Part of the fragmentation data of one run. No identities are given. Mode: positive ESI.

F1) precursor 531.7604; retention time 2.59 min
strong (>30%): 279.131
medium (5-30%): 136.075 154.067 171.155 199.145 208.005 215.137 216.097 229.168 280.139 320.177 399.191 466.169 481.260 504.134 513.144 529.309 529.754

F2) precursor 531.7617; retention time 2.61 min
strong (>30%): 279.132
medium (5-30%): 145.026 157.020 178.127 207.034 211.122 280.141 298.011 300.215 308.083 316.196 331.040 372.189 400.215 487.166 492.276 516.281 529.095

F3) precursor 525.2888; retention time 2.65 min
strong (>30%): 525.285
medium (5-30%): 129.105 139.016 140.070 145.007 219.878 247.105 263.092 295.162 344.199 347.178 409.117 441.006 459.809 463.199 491.252 497.254 505.919

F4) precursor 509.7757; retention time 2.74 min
strong (>30%): 187.110
medium (5-30%): 148.095 188.110 238.113 249.205 300.190 312.211 328.235 337.204 382.951 395.037 408.210 419.148 428.734 471.019 502.311 507.245 507.772

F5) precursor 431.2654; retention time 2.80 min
strong (>30%): 307.189 431.266
medium (5-30%): 162.095 176.093 186.125 195.110 196.113 248.155 269.999 296.098 307.334 320.093 331.221 333.700 367.721 413.032 422.147 429.272

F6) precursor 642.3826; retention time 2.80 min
strong (>30%): 642.378
medium (5-30%): 85.079 101.070 138.052 154.110 187.088 187.108 197.130 214.157 236.110 242.149 295.174 326.188 335.957 344.147 456.293 470.216 621.296

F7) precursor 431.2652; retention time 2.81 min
strong (>30%): 431.265
medium (5-30%): 177.139 193.099 221.129 234.159 247.144 307.188
weak (<5%): 110.978 166.085 175.083 180.103 195.117 262.191 297.937 382.818 397.652 410.220 429.376

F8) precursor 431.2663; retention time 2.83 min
strong (>30%): 307.187 431.269
medium (5-30%): 86.096 146.083 193.097 201.008 204.172 285.096 306.180 328.058 353.093 356.939 391.028 401.035 406.993 415.411
weak (<5%): 195.104 273.042

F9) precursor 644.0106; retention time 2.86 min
strong (>30%): 644.011
medium (5-30%): 115.093 200.096 214.078 252.098 263.069 291.979 313.151 314.049 326.013 331.092 445.670 450.189 503.965 507.319 584.143 602.032 641.011

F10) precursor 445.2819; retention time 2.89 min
strong (>30%): 445.281
medium (5-30%): 126.094 149.064 166.085 169.020 180.104 195.111 221.131 243.091 245.182 251.966 276.204 321.165 321.203 322.211 374.756 443.243 443.334

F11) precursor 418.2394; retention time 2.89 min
strong (>30%): 193.100 293.149 294.158
medium (5-30%): 166.088 178.093 190.088 203.079 205.096 208.145 215.140 235.107 299.007 307.215 324.071 341.985 361.785 399.710 415.306

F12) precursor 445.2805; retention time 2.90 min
strong (>30%): 445.280
medium (5-30%): 126.092 163.119 321.205 322.207
weak (<5%): 93.068 166.087 180.100 193.093 208.116 221.125 261.184 276.204 320.194 326.107 368.003 394.275 431.199

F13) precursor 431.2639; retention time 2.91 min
strong (>30%): 307.186 431.266
medium (5-30%): 75.063 159.087 166.085 170.060 178.094 195.110 203.152 211.147 221.130 229.136 261.066 262.195 263.194 306.176 308.198 429.260

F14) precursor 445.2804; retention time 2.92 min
strong (>30%): 445.280
medium (5-30%): 132.082 195.112 221.128 276.206 321.203 322.213
weak (<5%): 168.103 180.102 193.096 203.118 206.116 207.113 208.125 262.170 277.206 305.156 443.275

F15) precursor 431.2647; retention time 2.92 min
strong (>30%): 307.187 431.264
medium (5-30%): 128.991 149.075 159.091 180.099 195.113 196.118 218.958 221.127 224.111 226.934 229.125 282.204 301.130 309.202 323.312 421.192

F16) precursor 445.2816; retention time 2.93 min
strong (>30%): 445.280
medium (5-30%): 180.093 207.116 221.129 321.202
weak (<5%): 121.087 149.113 195.117 208.124 226.081 227.173 235.152 273.175 320.196 322.207 323.205 337.785 397.137

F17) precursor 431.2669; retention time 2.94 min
strong (>30%): 307.191 431.264
medium (5-30%): 149.112 163.039 177.101 192.115 195.112 203.152 215.140 221.124 222.061 225.216 257.131 263.142 306.178 308.186 370.198 417.026

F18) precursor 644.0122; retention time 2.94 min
strong (>30%): 644.011
medium (5-30%): 95.040 187.140 302.123 310.092 395.209 446.251 454.518 489.005 494.248 504.018 601.154 603.028 622.024 633.659 640.998 641.178 641.508

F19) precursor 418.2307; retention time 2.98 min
strong (>30%): 294.157 418.234
medium (5-30%): 125.079 129.113 136.081 159.118 167.093 184.940 189.007 193.093 231.059 258.113 279.939 291.679 293.151 295.172 399.117 416.206

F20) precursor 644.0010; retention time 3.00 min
strong (>30%): 602.015 644.010
medium (5-30%): 174.074 183.029 191.053 210.037 229.149 248.992 285.018 305.129 310.160 346.143 404.128 458.225 499.384 533.629 539.195 640.999

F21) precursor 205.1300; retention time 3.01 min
strong (>30%): 205.132
medium (5-30%): 87.045 125.005 126.102 132.978 146.957 175.062 177.102 178.121 179.121 181.019 182.118 183.087 186.954 192.077 197.107
weak (<5%): 163.942

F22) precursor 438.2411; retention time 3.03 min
strong (>30%): 207.114 314.163 438.237
medium (5-30%): 86.094 150.111 180.098 189.108 206.102 213.992 243.041 290.932 301.028 315.167 331.177 332.886 355.096 380.028 436.186

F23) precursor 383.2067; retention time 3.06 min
strong (>30%): 259.131 383.207
medium (5-30%): 160.100 185.088 186.102 200.119 214.134 258.121 260.131
weak (<5%): 129.102 170.074 173.022 199.123 205.020 244.107 312.920 331.226 360.208

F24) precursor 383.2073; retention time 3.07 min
strong (>30%): 259.130 383.209
medium (5-30%): 186.101 200.117 258.120 260.132
weak (<5%): 184.087 197.110 214.139 243.114

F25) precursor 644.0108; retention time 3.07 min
strong (>30%): 644.015
medium (5-30%): 76.042 135.044 177.065 321.659 355.098 416.758 461.162 464.139 478.229 517.182 561.340 576.291 577.776 585.550 602.029 641.509 641.801

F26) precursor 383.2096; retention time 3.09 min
strong (>30%): 259.131 383.208
medium (5-30%): 186.103 200.114 258.126 260.134
weak (<5%): 182.081 184.087 187.104 243.112

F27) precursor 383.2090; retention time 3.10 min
strong (>30%): 259.132 383.208
medium (5-30%): 186.103 244.109 258.127 260.135
weak (<5%): 200.119 214.135 381.161 381.192

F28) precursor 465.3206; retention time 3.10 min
strong (>30%): 465.318
medium (5-30%): 86.097 120.078 124.075 133.102 145.106 160.126 189.104 196.081 234.142 251.986 267.169 271.215 285.200 300.119 383.142 405.211 422.239

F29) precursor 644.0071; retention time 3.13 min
strong (>30%): 644.006
medium (5-30%): 235.081 240.960 267.070 268.926 320.068 359.434 441.858 451.226 516.466 591.895 602.010 611.646 612.687 622.032 640.999 641.494 641.531

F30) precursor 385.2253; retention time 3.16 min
strong (>30%): 259.132 383.208 385.225
medium (5-30%): 186.101 200.120 214.133 243.115 258.122 260.137
weak (<5%): 183.088 197.105 198.103 201.125 244.108 259.171 261.147 312.182

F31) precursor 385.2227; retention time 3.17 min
strong (>30%): 259.132 383.208 385.224
medium (5-30%): 186.100 200.117 243.111 258.124 260.137 261.137
weak (<5%): 145.088 164.066 171.083 183.094 185.096 201.120 214.134 244.110 324.670

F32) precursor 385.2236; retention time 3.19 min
strong (>30%): 259.130 260.139 383.207 385.224
medium (5-30%): 126.091 173.115 184.096 186.114 231.111 243.113 254.132 260.108 261.137 289.146
weak (<5%): 159.072 168.068 217.101 351.197

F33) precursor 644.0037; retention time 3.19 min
strong (>30%): 644.010
medium (5-30%): 102.059 131.064 135.092 215.129 238.111 287.117 288.880 304.844 395.147 419.190 433.218 446.105 597.564 602.006 618.731 625.855 637.065

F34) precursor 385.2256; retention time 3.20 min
strong (>30%): 259.127 260.139 383.204 385.223
medium (5-30%): 88.042 133.089 169.084 183.055 186.102 200.121 204.093 242.076 243.111 244.111 290.075 295.014 327.179 383.713

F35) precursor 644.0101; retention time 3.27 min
strong (>30%): 644.014
medium (5-30%): 145.060 166.087 215.139 250.934 255.157 282.274 334.998 337.763 428.433 437.942 478.742 496.212 524.960 602.021 634.347 641.005 642.426

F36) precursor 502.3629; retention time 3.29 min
strong (>30%): 502.363
medium (5-30%): 101.074 112.086 200.133 233.051 238.998 272.126 303.130 336.154 406.282 412.026 418.909 436.267 448.335 466.314 466.348 479.058 485.363

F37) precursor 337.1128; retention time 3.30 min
strong (>30%): 243.109 257.128 258.135 285.122 303.131
medium (5-30%): 124.076 128.057 162.008 163.087 164.105 172.099 184.110 187.091 200.091 268.025 286.130 303.100 335.160

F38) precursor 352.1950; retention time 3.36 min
strong (>30%): 164.070 182.080
medium (5-30%): 124.075 136.075 183.084
weak (<5%): 165.082 166.083 288.156

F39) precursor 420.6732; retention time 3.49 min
strong (>30%): 420.670
medium (5-30%): 102.054 124.077 130.072 180.995 210.042 213.049 225.168 278.978 285.097 294.065 295.139 315.156 338.199 369.122 376.160 403.009 413.187

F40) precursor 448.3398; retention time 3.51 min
strong (>30%): 430.329 431.335 448.344
medium (5-30%): 128.072 156.100 255.210 273.225 274.237 369.064 412.321 420.676 428.282 428.318 429.326 430.284 432.341
weak (<5%): 130.063 162.135

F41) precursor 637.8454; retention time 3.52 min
strong (>30%): 226.117 229.154
medium (5-30%): 86.099 120.080 129.067 230.161 270.119 287.150 312.938 341.240 398.243 545.304 546.266 560.077 572.267 583.312 614.865 635.367

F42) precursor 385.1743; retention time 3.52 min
strong (>30%): 232.059 261.095 385.173
medium (5-30%): 137.025 142.070 227.122 233.058 236.116 238.107 262.094 263.158 343.164 353.254 358.155 360.245 360.964 364.660 368.146

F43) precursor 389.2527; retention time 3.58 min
strong (>30%): 389.250
medium (5-30%): 105.034 199.107 209.086 238.148 246.040 280.940 288.121 325.672 339.225 349.058 353.244 354.281 360.013 367.202 369.672 384.915 387.278

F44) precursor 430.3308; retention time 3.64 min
strong (>30%): 430.329
medium (5-30%): 87.045 112.088 151.117 157.101 166.086 172.130 175.092 215.082 248.095 294.127 295.959 304.136 307.163 401.980 412.212 420.163 428.233

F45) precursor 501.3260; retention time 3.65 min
strong (>30%): 259.202 499.356
medium (5-30%): 102.055 160.129 193.214 215.135 235.025 277.193 280.202 312.217 326.997 331.212 375.158 448.112 455.544 484.355 485.293 499.266

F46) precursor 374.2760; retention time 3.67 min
strong (>30%): 337.250 355.261 374.278
medium (5-30%): 105.068 107.083 147.115 159.114 161.132 171.118 185.049 185.132 187.150 199.149 211.145 213.166 247.169 354.247 356.270

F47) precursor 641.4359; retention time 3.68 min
strong (>30%): 557.396 641.437
medium (5-30%): 163.075 224.917 282.950 393.203 435.239 453.202 467.235 516.238 522.617 593.849 603.984 605.414 622.036 623.412 623.450 639.824

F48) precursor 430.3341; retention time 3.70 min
strong (>30%): 430.331
medium (5-30%): 103.060 112.091 138.080 160.139 165.005 272.191 293.325 305.153 333.143 340.131 386.147 387.144 388.471 393.214 417.166 423.049 428.728

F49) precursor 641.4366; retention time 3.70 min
strong (>30%): 132.038 319.239 320.156 368.209 417.058 468.255 503.377 552.378 557.399 585.303 587.400 589.289 602.024 602.331 606.780 620.325 621.568 623.426

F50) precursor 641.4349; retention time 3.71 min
strong (>30%): 557.394 623.416 641.440
medium (5-30%): 176.059 204.088 231.161 302.095 304.187 337.258 408.325 425.224 587.404 591.346 593.317 594.256 602.037 624.425 638.854

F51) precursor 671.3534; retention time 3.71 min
strong (>30%): 406.177 423.197 424.201 425.197 471.211
medium (5-30%): 86.097 230.144 316.129 333.151 337.109 342.121 357.181 364.183 480.278 546.669 548.283 622.031 667.827

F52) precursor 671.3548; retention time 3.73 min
strong (>30%): 423.200 671.355
medium (5-30%): 343.163 347.150 350.168 363.193 367.233 384.150 419.262 424.190 425.185 425.223 474.253 547.278 548.242 625.440 649.273 669.341

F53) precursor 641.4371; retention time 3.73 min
strong (>30%): 504.372 622.033 639.375 641.444
medium (5-30%): 221.143 223.025 331.187 427.230 441.225 468.234 477.171 503.350 521.386 557.397 565.679 570.882 587.398 623.423

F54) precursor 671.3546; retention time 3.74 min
strong (>30%): 423.201 671.354
medium (5-30%): 258.119 289.153 343.166 406.179 424.206 425.211 547.280
weak (<5%): 367.389 407.181 474.254 548.293 574.283 622.028 635.265 668.353 669.364

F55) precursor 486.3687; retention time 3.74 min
strong (>30%): 486.366
medium (5-30%): 110.104 185.129 211.151 232.137 289.089 316.130 361.863 394.993 423.226 442.216 453.500 459.219 466.340 468.361 469.200 470.227 481.552

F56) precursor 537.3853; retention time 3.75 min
strong (>30%): 537.390
medium (5-30%): 145.102 147.114 199.149 237.185 256.106 287.054 345.071 374.256 404.664 483.356 484.376 497.603 502.365 516.277 517.226 518.663 535.435

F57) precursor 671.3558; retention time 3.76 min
strong (>30%): 423.202 671.352
medium (5-30%): 176.075 194.048 258.127 303.139 343.169 363.191 365.048 388.164 406.175 424.211 425.208 476.278 514.009 547.267 625.591 667.646

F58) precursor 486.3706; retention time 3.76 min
strong (>30%): 486.367
medium (5-30%): 95.059 117.071 126.092 135.111 163.036 252.191 307.246 319.686 353.249 365.000 402.664 408.407 451.224 466.353 468.358 484.296 484.354

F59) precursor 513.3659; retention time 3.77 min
strong (>30%): 513.369
medium (5-30%): 159.110 212.134 401.035 495.360
weak (<5%): 120.079 156.059 195.126 239.035 253.196 262.197 266.189 287.984 334.055 416.152 461.049 482.080 494.297

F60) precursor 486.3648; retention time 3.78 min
strong (>30%): 486.367
medium (5-30%): 95.059 112.085 140.115 160.138 205.114 211.971 227.163 283.172 317.138 339.228 361.053 409.823 410.299 450.353 451.212 469.223
weak (<5%): 120.084

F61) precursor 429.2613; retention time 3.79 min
strong (>30%): 429.263
medium (5-30%): 129.101 130.086 165.088 179.001 180.012 213.133 273.220 278.172 326.126 331.215 340.236 345.144 369.658 380.946 409.399 412.311 427.223

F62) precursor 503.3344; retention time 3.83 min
strong (>30%): 112.086 448.331 466.341 484.355 485.360 488.336
medium (5-30%): 165.089 184.113 194.129 197.136 199.149 228.797 257.183 273.218 319.180 377.173 379.036 449.334

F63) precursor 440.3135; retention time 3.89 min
strong (>30%): 440.315
medium (5-30%): 151.115 155.085 162.122 165.073 166.076 168.101 196.084 229.142 242.066 246.026 271.201 306.157 337.135 349.259 371.159 399.211 426.970

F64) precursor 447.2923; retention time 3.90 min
strong (>30%): 447.290
medium (5-30%): 133.107 152.996 199.084 238.039 268.129 273.230 287.240 331.235 338.102 356.677 387.662 402.480 403.191 430.332 431.212 431.328 445.286

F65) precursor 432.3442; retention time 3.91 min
strong (>30%): 414.335
medium (5-30%): 144.038 149.142 154.090 255.211 260.117 267.051 288.894 296.071 311.213 382.305 391.173 413.096 414.286 415.285 415.340 416.351 430.331

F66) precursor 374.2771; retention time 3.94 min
strong (>30%): 355.263
medium (5-30%): 145.101 213.164 337.253 356.266 374.277
weak (<5%): 119.085 133.101 147.116 159.116 161.132 171.116 185.132 199.147 241.195 245.154 247.168 357.270

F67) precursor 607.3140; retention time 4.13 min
strong (>30%): 148.074 166.085 291.166 607.318
medium (5-30%): 137.068 150.087 167.086 168.099 273.156 292.174 299.142 357.143 478.810 480.221 481.207 482.238 571.260 589.310

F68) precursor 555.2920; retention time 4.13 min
strong (>30%): 457.330 458.323 475.336
medium (5-30%): 99.987 179.016 246.905 260.034 308.785 337.126 368.708 384.096 396.851 440.322 442.997 459.340 476.347 508.013 538.208

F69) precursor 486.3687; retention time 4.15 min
strong (>30%): 486.366
medium (5-30%): 161.133 185.135 273.221 429.231 430.334 450.346 468.360
weak (<5%): 112.088 131.084 383.287 412.322 415.296 451.344 463.655 469.363 483.259 484.284

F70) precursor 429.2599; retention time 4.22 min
strong (>30%): 429.258
medium (5-30%): 353.252 426.755
weak (<5%): 133.100 161.134 169.102 183.117 271.167 371.236 371.269 372.263 373.252 398.945 412.309 418.257 426.700 427.216 427.253

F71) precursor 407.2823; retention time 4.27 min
strong (>30%): 353.248 371.255 389.269
medium (5-30%): 147.118 171.117 199.148 231.173 243.138 307.239 308.247 317.224 325.247 335.237 336.244 354.252 372.260 390.276 407.284

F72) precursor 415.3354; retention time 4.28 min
strong (>30%): 253.196 396.330 397.305 415.340
medium (5-30%): 79.051 109.099 125.057 126.126 145.102 225.159 244.152 251.188 271.204 298.055 300.279 321.203 334.064 366.268

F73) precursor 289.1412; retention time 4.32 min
strong (>30%): 289.142
medium (5-30%): 76.031 97.990 158.995 169.081 175.110 179.046 210.925 214.107 251.139 259.122 261.041 261.142 268.124 269.111 271.093 287.131 287.178

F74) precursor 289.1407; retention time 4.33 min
strong (>30%): 289.142
medium (5-30%): 82.947 132.092 140.069 145.027 147.109 159.079 170.031 177.095 184.064 217.112 221.124 245.999 255.163 260.169 269.167 274.108 283.980

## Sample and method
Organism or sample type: Homo sapiens
Acquired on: impact
Preparation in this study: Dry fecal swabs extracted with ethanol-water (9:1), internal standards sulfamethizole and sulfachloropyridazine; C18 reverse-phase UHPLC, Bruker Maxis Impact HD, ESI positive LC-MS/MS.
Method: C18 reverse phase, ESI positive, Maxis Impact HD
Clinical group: healthy
Time: day 24
Material: feces
Extract: ethanol-water (9:1)
Data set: Malawi Legume Study
Tags: Stool, metabolomics
